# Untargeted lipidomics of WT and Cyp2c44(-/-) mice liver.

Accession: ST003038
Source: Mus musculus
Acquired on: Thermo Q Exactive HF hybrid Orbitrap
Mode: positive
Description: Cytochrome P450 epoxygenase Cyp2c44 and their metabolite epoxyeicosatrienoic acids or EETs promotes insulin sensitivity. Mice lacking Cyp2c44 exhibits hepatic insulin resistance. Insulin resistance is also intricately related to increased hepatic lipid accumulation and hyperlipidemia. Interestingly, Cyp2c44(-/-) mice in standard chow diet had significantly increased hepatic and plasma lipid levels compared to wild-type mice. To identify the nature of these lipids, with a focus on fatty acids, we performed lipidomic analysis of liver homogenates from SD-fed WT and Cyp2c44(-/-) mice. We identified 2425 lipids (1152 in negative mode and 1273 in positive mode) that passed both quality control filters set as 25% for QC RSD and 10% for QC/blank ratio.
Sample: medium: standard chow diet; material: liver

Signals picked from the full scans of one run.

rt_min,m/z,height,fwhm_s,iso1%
0.10,205.1584,3.9e6,34,-
0.10,221.1534,3.8e6,34,-
0.12,213.1635,2.6e6,33,-
0.14,216.0852,2.2e6,33,-
0.17,231.1741,4.5e6,33,-
0.19,236.2007,1.7e6,33,-
0.20,209.1533,7.9e6,34,-
0.20,217.1584,1.8e6,34,-
0.20,238.2163,1.5e6,33,17
0.20,376.3414,1.3e6,34,-
0.20,246.1698,1.3e6,37,-
0.20,213.1118,1.2e6,34,-
0.22,239.2003,1.3e6,34,16
0.22,235.1327,1.0e6,34,-
0.24,231.1161,1.6e6,34,-
0.28,223.1327,6.0e6,34,-
0.29,207.1377,8.0e6,34,-
0.29,282.2506,5.2e6,33,-
0.29,215.0928,5.1e6,34,-
0.29,205.1220,3.0e6,34,-
0.32,227.1639,1.1e6,34,-
0.34,225.2210,1.1e6,33,-
0.38,219.1741,6.8e6,34,-
0.38,272.2581,2.8e6,34,-
0.38,209.1170,2.7e6,34,-
0.38,223.1690,2.1e6,34,-
0.38,249.1483,1.5e6,34,-
0.38,204.1825,1.5e6,33,-
0.38,225.1119,1.3e6,34,-
0.38,285.2058,1.2e6,32,-
0.38,210.1567,1.1e6,33,-
0.39,219.1378,1.3e6,34,-
0.39,240.2399,1.2e6,28,-
0.39,266.2557,1.0e6,31,-
0.41,299.2935,1.7e6,31,-
0.41,267.2679,1.2e6,31,-
0.43,225.1483,8.4e6,34,14
0.43,269.2109,2.9e6,34,17
0.43,207.1740,1.9e6,33,-
0.43,213.1846,1.8e6,34,-
